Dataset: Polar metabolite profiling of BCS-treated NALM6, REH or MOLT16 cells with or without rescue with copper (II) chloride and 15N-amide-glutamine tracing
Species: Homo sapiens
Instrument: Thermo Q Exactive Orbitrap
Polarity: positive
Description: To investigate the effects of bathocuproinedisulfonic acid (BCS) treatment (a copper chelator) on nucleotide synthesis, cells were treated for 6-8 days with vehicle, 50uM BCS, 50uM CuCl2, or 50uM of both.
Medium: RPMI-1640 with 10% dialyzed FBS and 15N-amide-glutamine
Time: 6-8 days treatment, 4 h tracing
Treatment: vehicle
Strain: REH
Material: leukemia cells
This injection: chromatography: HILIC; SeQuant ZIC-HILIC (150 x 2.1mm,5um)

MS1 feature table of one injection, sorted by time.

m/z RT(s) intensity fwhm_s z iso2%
217.082 625 2.9e5 22 - -
305.049 625 2.6e5 22 - -
353.107 625 2.4e5 41 - -
231.061 625 2.3e5 23 - -
272.087 625 2.3e5 18 - -
314.049 625 2.2e5 18 - -
383.093 625 2.0e5 20 - -
212.056 625 1.8e5 32 - -
347.107 625 1.8e5 39 - -
342.101 625 1.8e5 28 - -
426.123 625 1.7e5 39 - -
300.070 625 1.7e5 23 - -
290.050 625 1.6e5 20 - -
157.061 625 1.6e5 25 - -
373.086 625 1.5e5 15 - -
277.074 625 1.4e5 15 - -
449.091 625 1.4e5 23 - -
224.055 625 1.1e5 10 - -
219.057 625 1.1e5 13 - -
307.076 627 7.9e5 16 - -
290.086 627 6.3e5 19 - -
160.061 627 6.2e5 25 - -
354.102 627 5.1e5 35 - -
262.102 627 3.9e5 31 - -
491.090 627 3.9e5 23 - -
140.034 627 3.5e5 22 - -
496.093 627 2.2e5 15 - -
421.108 627 2.2e5 62 - -
284.096 627 2.0e5 20 - -
345.042 627 1.8e5 18 - -
243.060 627 1.6e5 16 - -
435.123 627 1.6e5 26 - -
193.082 627 1.5e5 15 - -
197.056 627 1.4e5 15 - -
410.128 627 1.3e5 34 - -
302.097 627 1.2e5 43 - -
171.113 628 8.6e5 115 - -
158.045 628 7.4e5 15 - -
247.055 628 6.5e5 18 - -
415.118 628 6.5e5 15 - -
350.118 628 5.3e5 16 - -
363.053 628 5.0e5 18 - -
142.050 628 2.7e5 31 - -
169.014 628 2.7e5 12 - -
333.064 628 2.3e5 20 - -
182.045 628 2.1e5 26 - -
397.107 628 1.8e5 23 - -
394.107 628 1.8e5 9 - -
406.037 628 1.6e5 24 - -
352.104 628 1.5e5 10 - -
387.102 628 1.5e5 32 - -
307.112 628 1.4e5 13 - -
191.019 628 1.3e5 6 - -
330.092 628 1.2e5 12 - -
445.108 628 1.2e5 22 - -
186.040 630 5.3e5 13 - -
265.102 630 4.1e5 53 - -
141.018 630 3.9e5 20 - -
358.097 630 3.1e5 28 - -
395.091 630 2.9e5 29 - -
364.086 630 2.4e5 22 - -
335.096 630 2.1e5 43 - -
171.040 630 2.0e5 25 - -
285.093 630 1.9e5 209 - -
571.124 630 1.8e5 10 - -
375.089 630 1.6e5 29 - -
358.087 630 1.6e5 20 - -
680.475 630 1.3e5 32 - -
460.119 630 1.3e5 26 - -
367.097 631 8.2e5 66 1 -
288.070 631 7.6e5 15 - -
246.985 631 7.0e5 12 - -
273.071 631 5.1e5 22 - -
607.102 631 4.3e5 12 - -
444.078 631 2.9e5 10 - -
449.034 631 2.0e5 10 - -
187.022 631 1.9e5 15 - -
426.067 631 1.9e5 7 - -
380.166 631 1.4e5 125 - -
355.097 631 1.3e5 10 - -
393.113 631 1.2e5 24 - -
218.077 632 2.3e5 13 - -
560.135 632 1.2e5 12 - -
147.092 632 1.1e5 143 - -
287.039 632 1.1e5 10 - -
128.144 632 9.4e4 41 - -
197.093 632 9.4e4 27 - -
439.019 634 1.7e5 10 - -
360.092 634 1.0e5 24 - -
201.051 635 3.5e5 13 - -
461.015 635 1.5e5 13 - -
301.052 635 9.6e4 15 - -
414.076 635 9.5e4 10 - -
242.175 635 8.4e4 12 - -
567.102 635 8.0e4 10 - -
209.004 637 2.8e5 24 - -
392.081 637 1.3e5 9 - -
255.008 637 7.7e4 15 - -
333.104 638 2.8e5 15 - -
475.095 638 2.7e5 34 - -
